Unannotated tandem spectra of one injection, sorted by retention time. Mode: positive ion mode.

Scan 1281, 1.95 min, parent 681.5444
184.080|100.0
185.080|36.1
186.083|29.2
187.089|4.2
664.468|4.2
674.500|10.5
681.541|53.5

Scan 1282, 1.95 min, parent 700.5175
86.098|5.7
146.986|6.6
184.080|14.1
186.087|1.4
413.222|1.4
495.456|3.6
517.436|11.3
641.432|24.9
681.545|10.6
700.515|100.0

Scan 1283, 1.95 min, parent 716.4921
184.081|29.7
575.523|100.0
641.449|5.3
657.415|10.7
700.522|16.9

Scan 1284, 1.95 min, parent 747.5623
184.078|100.0
185.082|19.7
575.523|43.9
657.412|4.0
716.495|8.3
729.559|5.0

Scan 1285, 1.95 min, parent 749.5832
86.099|4.2
184.078|100.0
185.082|24.1
186.087|4.2
434.144|4.2
580.121|4.2
729.529|6.3
731.572|15.8
747.621|59.5
749.589|90.1

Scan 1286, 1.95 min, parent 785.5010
184.080|100.0
185.084|17.6
644.550|7.3
700.519|18.1
749.593|14.9

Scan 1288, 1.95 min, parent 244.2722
43.057|40.0
44.049|20.0
53.036|20.0
57.076|60.0
58.070|20.0
62.061|40.0
62.989|40.0
67.060|20.0
69.075|20.0
70.076|20.0
71.090|60.0
72.078|20.0
74.028|20.0
81.082|20.0
83.087|40.0
85.106|40.0
93.077|40.0
107.087|40.0
130.072|100.0
180.182|80.0
198.197|40.0
225.239|40.0

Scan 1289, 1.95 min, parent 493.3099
62.063|16.1
69.066|16.1
71.088|16.1
74.030|16.1
97.099|16.1
109.080|32.2
130.069|16.1
137.110|16.1
155.019|48.3
194.120|16.1
211.055|16.1
244.081|16.1
247.249|16.1
253.121|16.1
254.886|16.1
303.048|16.1
319.772|16.1
332.835|16.1
339.040|16.1
339.312|100.0
374.420|16.1
475.304|32.2

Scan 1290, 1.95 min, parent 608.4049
89.063|60.0
101.999|20.0
106.072|20.0
131.075|60.0
133.089|100.0
175.104|20.0
177.124|60.0
184.085|20.0
185.922|20.0
217.992|40.0
221.145|40.0
276.215|20.0
281.274|20.0
303.883|20.0
309.193|20.0
327.213|60.0
339.309|40.0
365.685|20.0
441.277|20.0
459.309|20.0
591.382|40.0
608.410|60.0

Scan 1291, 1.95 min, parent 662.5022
184.080|35.4
521.478|100.0
591.386|5.6
662.502|13.9

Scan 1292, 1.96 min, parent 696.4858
94.010|10.2
162.864|10.2
184.083|40.7
185.088|10.2
186.085|10.2
213.071|20.3
280.270|10.2
310.184|10.2
329.117|10.2
333.771|10.2
361.288|10.2
374.687|10.2
397.048|10.2
420.951|10.2
448.786|10.2
483.705|10.2
505.903|20.3
510.859|10.2
521.481|100.0
637.409|20.3
662.499|30.5
696.492|40.7

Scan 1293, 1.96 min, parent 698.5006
71.054|13.5
86.095|26.9
87.943|13.5
117.115|13.5
146.988|26.9
184.076|91.9
295.108|13.5
367.860|13.5
384.952|13.5
451.288|13.5
493.438|40.4
495.403|13.5
513.855|26.9
515.417|87.2
517.318|13.5
543.317|13.5
557.282|13.5
557.477|13.5
618.652|13.5
632.246|13.5
639.436|100.0
696.541|13.5

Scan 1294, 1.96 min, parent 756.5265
184.078|100.0
262.062|4.6

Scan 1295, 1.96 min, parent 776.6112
184.080|69.3
185.082|2.8
635.523|2.8
742.580|2.8
756.582|48.7
758.612|8.6
776.617|100.0

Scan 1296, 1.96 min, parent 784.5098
184.080|100.0
185.086|5.1
643.548|5.8
776.613|10.7

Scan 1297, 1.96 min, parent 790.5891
184.078|68.6
643.548|7.0
649.533|28.7
756.597|5.6
772.576|9.1
784.615|100.0

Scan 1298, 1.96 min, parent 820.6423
86.096|5.7
184.081|100.0
185.082|5.7
224.874|5.7
247.003|5.7
331.869|5.7
410.501|5.7
459.273|5.7
490.411|5.7
535.340|5.7
549.536|5.7
558.443|5.7
636.104|5.7
649.551|22.7
679.605|28.4
756.585|11.4
761.514|11.4
772.588|11.4
790.590|47.2
792.603|11.4
802.565|22.7
803.604|11.4

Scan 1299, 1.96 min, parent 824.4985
51.022|8.5
86.095|8.5
125.003|8.5
184.078|89.0
192.871|8.5
229.958|8.5
262.060|8.5
346.045|8.5
388.755|8.5
396.751|8.5
425.120|8.5
486.240|8.5
495.700|8.5
700.526|17.0
704.575|17.0
726.529|34.0
765.530|25.5
802.593|17.0
806.603|100.0
807.537|25.5
820.573|34.0
820.674|25.5

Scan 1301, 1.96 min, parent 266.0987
59.053|6.2
72.049|6.2
73.034|6.2
82.041|6.2
83.054|6.2
85.029|6.2
87.047|6.2
91.115|6.2
97.136|6.2
100.073|6.2
101.062|6.2
103.044|6.2
119.044|12.3
131.036|6.2
136.065|100.0
143.068|6.2
170.818|6.2
172.204|5.3
185.082|6.2
206.119|6.2
238.098|6.2
255.766|6.2

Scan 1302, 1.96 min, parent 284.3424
51.925|1.8
53.941|1.8
57.070|1.8
60.083|9.2
71.086|3.7
81.074|3.7
83.026|1.8
87.029|1.8
89.069|1.8
98.952|1.8
99.094|1.8
101.076|1.8
103.054|1.8
119.088|1.8
136.067|11.6
137.034|1.8
149.063|1.8
183.089|3.7
221.065|3.7
239.079|3.7
266.097|3.7
284.341|100.0

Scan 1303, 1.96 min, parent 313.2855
43.050|7.8
57.073|7.8
67.035|7.8
69.071|7.8
70.909|7.8
71.086|23.5
83.094|15.7
91.054|15.7
103.022|15.7
121.095|7.8
136.067|100.0
142.033|7.8
149.027|7.8
150.053|7.8
152.097|7.8
157.099|7.8
162.817|7.8
169.145|7.8
178.079|7.8
211.080|15.7
215.150|15.7
284.346|71.6

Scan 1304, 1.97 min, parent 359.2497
95.085|33.3
97.017|33.3
114.890|33.3
136.070|66.7
143.972|33.3
157.078|33.3
159.015|33.3
201.167|33.3
235.162|33.3
238.225|100.0
240.195|33.3
241.051|33.3
244.028|33.3
247.253|33.3
253.173|33.3
255.182|33.3
257.112|33.3
269.123|66.7
288.121|66.7
296.205|66.7
314.224|100.0
342.251|66.7

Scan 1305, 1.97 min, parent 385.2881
67.054|50.0
91.060|50.0
93.072|50.0
105.074|50.0
109.101|50.0
119.085|100.0
130.051|100.0
131.087|50.0
138.938|50.0
147.085|50.0
164.893|50.0
166.063|50.0
168.112|50.0
168.975|50.0
169.097|50.0
175.156|50.0
226.737|50.0
250.970|50.0
293.194|100.0
294.191|50.0
295.226|50.0
305.924|100.0

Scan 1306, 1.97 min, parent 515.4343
54.009|50.0
69.071|50.0
84.048|50.0
89.008|50.0
90.094|50.0
143.021|100.0
287.247|50.0
306.185|50.0
319.121|50.0
321.674|42.8
323.813|42.8
327.002|42.8
328.763|42.8
357.869|42.8
369.187|42.8
381.394|50.0
390.711|50.0
415.490|50.0
417.211|50.0
462.338|50.0
496.912|50.0
505.928|50.0

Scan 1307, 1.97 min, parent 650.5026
184.079|100.0
650.504|31.3

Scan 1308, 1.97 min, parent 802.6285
184.079|100.0
463.197|4.3
522.027|4.3
650.504|26.0
743.491|6.5
784.626|33.9
802.632|57.5

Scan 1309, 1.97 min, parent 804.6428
184.079|100.0
185.080|4.2
186.087|4.2
518.945|4.2
621.510|4.2
663.522|4.2
745.512|8.4
760.521|4.2
784.606|10.5
786.619|8.4
802.588|23.5

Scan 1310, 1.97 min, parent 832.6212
184.077|51.2
804.596|13.6
832.621|100.0

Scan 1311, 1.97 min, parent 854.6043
78.982|3.3
86.100|3.3
184.079|34.0
231.741|3.3
294.965|3.3
298.126|3.3
320.871|3.3
321.032|3.3
325.154|3.3
423.264|3.3
481.353|3.3
522.412|3.3
541.774|3.3
544.345|6.5
571.020|3.3
599.506|3.3
769.574|6.5
795.521|6.5
801.569|6.5
832.621|70.8
837.592|6.5
854.610|100.0

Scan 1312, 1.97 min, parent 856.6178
85.090|5.9
99.134|5.9
166.863|5.9
184.083|66.2
185.080|5.9
287.754|5.9
289.217|5.9
302.260|5.9
308.081|5.9
315.226|5.9
357.290|5.9
375.781|5.9
406.748|5.9
466.836|5.9
481.269|5.9
544.365|11.7
754.572|17.6
771.560|11.7
797.540|11.7
838.609|17.6
854.651|43.4
856.620|100.0

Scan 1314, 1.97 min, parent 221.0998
40.021|20.0
40.967|20.0
59.050|60.0
62.093|20.0
74.029|20.0
79.055|20.0
94.064|20.0
107.049|60.0
129.826|20.0
130.071|80.0
132.051|60.0
134.052|20.0
136.047|20.0
140.923|17.1
141.060|17.1
143.056|17.1
149.190|20.0
157.089|40.0
158.066|100.0
160.092|20.0
175.091|20.0
175.809|20.0

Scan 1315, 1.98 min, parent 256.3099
41.040|4.2
43.056|2.1
57.072|4.2
58.068|2.1
60.082|37.2
61.046|2.1
71.089|4.2
81.073|2.1
85.103|4.2
89.059|2.1
95.048|2.1
109.043|2.1
116.112|2.1
136.064|2.1
144.070|2.1
156.016|2.1
158.064|2.1
169.835|1.8
176.139|2.1
192.998|2.1
210.190|2.1
256.313|100.0

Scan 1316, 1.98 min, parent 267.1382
55.054|16.1
57.068|8.1
59.051|8.1
67.085|8.1
71.089|8.1
74.069|8.1
81.045|75.6
82.026|8.1
98.992|16.1
122.076|100.0
123.083|90.6
124.089|60.4
136.064|32.3
137.067|24.2
139.108|16.1
151.105|24.2
167.100|16.1
177.118|16.1
209.144|49.8
237.146|16.1
239.157|16.1
256.299|61.1

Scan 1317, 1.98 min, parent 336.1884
77.040|11.9
89.902|11.9
98.030|11.9
103.057|11.9
105.074|100.0
110.104|11.9
111.048|11.9
123.084|11.9
124.084|11.9
152.012|11.9
157.045|11.9
159.162|11.9
160.051|11.9
161.050|11.9
176.072|11.9
177.079|23.8
202.097|23.8
202.215|10.2
206.052|10.2
267.148|11.9
275.736|11.9
319.367|11.9

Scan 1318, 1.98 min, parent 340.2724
40.040|7.5
42.021|7.5
51.913|7.5
69.071|22.5
84.082|7.5
95.090|7.5
96.081|22.5
97.064|7.5
105.071|7.5
113.109|15.0
114.095|22.5
136.064|15.0
155.205|7.5
175.115|7.5
209.173|43.8
212.157|7.5
226.223|15.0
227.185|22.5
228.176|7.5
281.257|22.5
322.259|100.0
336.192|15.0

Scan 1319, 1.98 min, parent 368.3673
57.071|15.0
67.059|15.0
69.070|15.0
83.092|15.0
121.108|15.0
135.120|15.0
138.881|15.0
155.049|15.0
209.177|15.0
225.992|15.0
242.299|12.9
244.158|30.0
278.032|15.0
281.254|30.0
309.291|100.0
322.259|30.0
340.273|15.0
340.760|15.0
340.976|15.0
350.295|15.0
351.245|15.0
368.364|30.0

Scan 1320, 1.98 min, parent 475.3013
56.975|33.3
61.044|33.3
85.043|33.3
98.047|33.3
121.106|33.3
137.000|66.7
150.053|33.3
155.014|100.0
163.980|33.3
176.024|33.3
180.155|33.3
191.183|33.3
193.035|66.7
211.041|66.7
215.004|33.3
220.825|33.3
232.274|33.3
262.144|33.3
263.114|33.3
295.752|33.3
307.044|33.3
339.286|66.7

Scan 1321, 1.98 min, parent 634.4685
128.143|14.7
136.992|14.7
163.126|14.7
184.076|73.7
192.050|14.7
199.884|14.7
218.091|14.7
233.130|14.7
278.982|14.7
339.293|14.7
341.085|14.7
345.932|14.7
347.128|14.7
348.241|14.7
348.784|14.7
463.451|14.7
490.308|14.7
491.304|14.7
493.440|100.0
498.225|14.7
613.189|14.7
616.440|14.7

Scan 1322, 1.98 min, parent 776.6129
184.079|72.3
635.536|4.0
758.588|14.7
776.620|100.0

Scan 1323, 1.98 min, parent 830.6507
184.081|100.0
213.966|6.7
549.420|6.7
758.600|6.7
771.529|13.4
776.608|87.5
812.629|6.7

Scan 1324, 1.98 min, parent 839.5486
184.076|100.0
185.082|14.0
218.995|14.0
228.915|14.0
249.079|14.0
263.064|14.0
341.887|14.0
346.191|14.0
366.424|14.0
387.302|14.0
388.306|14.0
497.306|14.0
518.744|14.0
546.048|14.0
551.045|14.0
566.549|14.0
571.487|14.0
680.789|14.0
754.560|89.0
781.590|27.9
821.635|27.9
830.582|80.7

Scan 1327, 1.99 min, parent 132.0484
40.997|28.6
42.009|28.6
43.041|33.3
44.051|66.7
44.928|28.6
46.012|28.6
46.927|28.6
50.000|28.6
51.027|28.6
54.986|28.6
56.054|66.7
57.058|33.3
62.931|100.0
69.074|66.7
74.063|66.7
77.042|66.7
86.101|66.7
91.070|33.3
97.901|33.3
104.035|33.3
106.087|33.3
128.929|33.3

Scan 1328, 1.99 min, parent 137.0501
42.034|6.9
43.029|5.9
43.972|5.9
49.997|5.9
51.025|5.9
54.894|6.9
56.034|6.9
63.073|6.9
66.014|6.9
67.001|6.9
68.015|6.9
78.035|6.9
80.055|13.8
82.045|13.8
92.024|6.9
93.032|13.8
94.069|20.7
95.059|13.8
110.039|27.6
119.041|13.8
120.043|100.0
122.082|6.9

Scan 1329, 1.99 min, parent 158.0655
46.031|5.2
77.042|10.3
98.976|5.2
103.055|25.0
115.062|5.2
128.053|7.8
130.067|100.0
131.071|5.2
143.076|5.2

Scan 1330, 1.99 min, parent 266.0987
73.030|6.4
100.075|4.8
130.069|4.8
136.065|100.0

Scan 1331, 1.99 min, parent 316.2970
55.057|25.0
56.050|25.0
60.043|100.0
67.056|50.0
69.040|25.0
70.069|50.0
71.084|25.0
83.954|25.0
98.037|25.0
101.015|25.0
109.105|25.0
112.074|25.0
113.040|25.0
125.096|25.0
130.071|25.0
131.037|25.0
136.069|25.0
157.082|25.0
256.113|50.0
257.123|75.0
266.095|50.0
280.275|75.0

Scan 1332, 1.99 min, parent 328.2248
57.071|25.0
60.047|50.0
67.058|25.0
69.074|25.0
70.034|50.0
73.030|25.0
86.096|25.0
95.082|25.0
98.989|50.0
131.092|50.0
138.059|50.0
148.116|50.0
167.108|50.0
180.070|75.0
184.148|50.0
194.122|50.0
196.176|100.0
208.141|50.0
221.121|50.0
254.144|75.0
310.211|75.0
328.223|50.0

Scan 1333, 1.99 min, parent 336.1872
59.035|3.5
79.058|7.0
91.053|3.5
103.045|3.5
105.071|59.7
110.080|3.5
136.051|3.5
160.044|3.5
161.047|3.5
176.078|7.0
177.079|7.0
190.109|3.5
195.140|3.5
219.782|3.0
220.044|3.0
221.067|3.0
221.205|3.0
226.159|3.5
232.120|14.0
232.752|3.5
262.116|3.5
336.189|100.0

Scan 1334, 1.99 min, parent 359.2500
55.055|20.0
71.074|40.0
74.894|20.0
81.075|20.0
87.009|20.0
97.010|40.0
105.074|40.0
116.070|20.0
122.033|20.0
132.014|20.0
137.046|20.0
207.131|20.0
216.145|20.0
238.232|100.0
269.104|40.0
271.095|40.0
279.189|100.0
287.940|40.0
296.221|60.0
314.224|60.0
336.186|40.0
342.217|40.0

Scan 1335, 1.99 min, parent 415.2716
70.065|49.3
86.097|29.9
116.071|6.3
134.082|25.9
141.108|37.4
157.140|6.3
169.101|100.0
185.143|6.3
229.168|10.4
247.173|17.7
254.195|4.2
282.196|19.8
296.217|4.2
300.206|10.4
328.197|4.2
397.252|8.3
415.272|4.2

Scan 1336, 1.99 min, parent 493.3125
57.072|6.7
62.055|6.7
69.071|6.7
70.065|6.7
83.101|6.7
86.100|6.7
95.089|6.7
98.987|20.2
109.083|20.2
121.111|6.7
123.120|13.5
134.087|6.7
135.118|6.7
141.105|27.0
155.014|27.0
163.144|6.7
169.101|20.2
211.041|13.5
247.246|13.5
282.188|20.2
339.306|100.0
475.310|13.5

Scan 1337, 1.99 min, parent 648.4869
86.096|5.2
103.041|5.2
133.092|5.2
184.079|100.0
339.306|5.2
507.458|10.4
631.376|5.2
648.483|38.4

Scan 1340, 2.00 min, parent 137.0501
41.921|7.7
42.028|7.7
44.016|7.7
47.954|7.7
59.949|7.7
62.899|7.7
64.002|7.7
65.016|9.0
67.053|9.0
68.035|9.0
78.035|9.0
82.030|9.0
92.029|18.0
93.034|18.0
94.075|18.0
95.049|18.0
110.020|18.0
119.036|18.0
120.041|100.0
121.080|9.0
122.085|9.0
125.995|18.0

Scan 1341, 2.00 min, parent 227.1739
43.057|50.0
53.042|50.0
55.058|50.0
58.075|50.0
70.076|50.0
79.055|50.0
81.074|50.0
82.041|50.0
83.088|50.0
84.080|50.0
86.066|50.0
94.071|50.0
95.068|100.0
96.034|50.0
97.105|50.0
100.112|100.0
120.029|50.0
121.053|50.0
140.108|50.0
153.064|50.0
168.145|100.0
175.033|50.0

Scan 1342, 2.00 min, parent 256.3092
43.052|2.7
45.034|8.0
57.070|26.1
58.067|2.7
60.082|13.3
71.089|8.0
85.103|5.3
86.097|2.7
113.007|2.7
124.040|2.7
133.067|2.7
155.078|2.3
155.988|2.3
157.098|2.3
160.859|2.3
161.968|2.3
164.064|2.3
165.829|2.3
166.023|2.3
172.121|2.3
172.815|2.3
256.306|100.0

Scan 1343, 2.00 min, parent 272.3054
43.017|8.8
57.069|17.6
58.064|8.8
62.064|8.8
70.068|100.0
71.089|17.6
74.044|8.8
75.028|44.0
79.053|8.8
81.075|8.8
85.104|8.8
86.017|8.8
93.072|17.6
94.065|8.8
98.054|8.8
105.074|8.8
107.084|8.8
133.106|17.6
141.106|17.6
175.113|17.6
256.308|35.2
272.309|17.6

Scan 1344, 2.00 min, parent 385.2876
55.057|50.0
67.056|100.0
69.071|50.0
81.073|50.0
93.072|100.0
95.089|100.0
105.046|100.0
120.053|50.0
124.845|50.0
133.069|50.0
184.083|50.0
184.845|50.0
196.101|50.0
234.774|42.8
236.050|50.0
240.179|42.8
265.879|50.0
293.191|100.0
295.223|100.0
311.199|100.0
333.147|100.0
385.290|50.0

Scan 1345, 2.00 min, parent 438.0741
79.046|20.0
93.076|20.0
103.059|40.0
131.089|20.0
139.039|100.0
187.145|20.0
196.034|20.0
215.950|20.0
281.106|20.0
287.216|17.1
295.209|17.1
295.334|17.1
296.887|17.1
299.092|17.1
300.060|20.0
301.779|17.1
303.728|17.1
304.022|17.1
334.326|20.0
335.800|20.0
363.133|20.0
434.143|20.0

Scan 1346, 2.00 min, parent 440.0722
62.055|7.2
116.989|7.2
139.039|14.4
141.041|14.4
172.914|7.2
184.931|7.2
187.074|7.2
216.777|7.2
262.993|6.2
263.931|6.2
264.810|6.2
265.841|14.4
270.025|6.2
271.889|6.2
272.068|6.2
273.916|6.2
274.147|6.2
302.038|7.2
351.664|7.2
406.073|7.2
438.061|21.6
440.067|100.0

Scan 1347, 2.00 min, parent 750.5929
104.108|3.6
184.079|74.5
185.087|3.6
186.079|3.6
440.075|5.4
496.348|3.6
609.505|5.4
648.455|3.6
732.583|7.2
750.597|100.0

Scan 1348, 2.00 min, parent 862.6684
125.006|2.1
183.902|2.1
184.079|38.6
750.597|14.1
805.584|2.1
862.656|100.0

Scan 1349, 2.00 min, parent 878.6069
184.077|29.4
277.189|2.4
310.013|2.4
319.317|2.4
354.852|2.4
355.363|2.4
389.146|2.4
431.205|2.4
469.390|2.4
473.941|2.4
476.324|2.4
564.373|2.4
576.851|2.4
601.655|2.4
605.570|2.4
623.505|2.4
633.267|2.4
676.545|2.4
689.425|2.4
754.583|4.8
862.648|50.2
878.604|100.0

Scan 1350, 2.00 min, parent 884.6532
184.079|38.2
780.604|1.8
825.571|1.8
878.621|7.6
884.655|100.0

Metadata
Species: Homo sapiens
Mass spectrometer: ABI Sciex 6600 TripleTOF
Material: breast cancer cells
Genotype: wild type
Strain: MCF-7
Sample: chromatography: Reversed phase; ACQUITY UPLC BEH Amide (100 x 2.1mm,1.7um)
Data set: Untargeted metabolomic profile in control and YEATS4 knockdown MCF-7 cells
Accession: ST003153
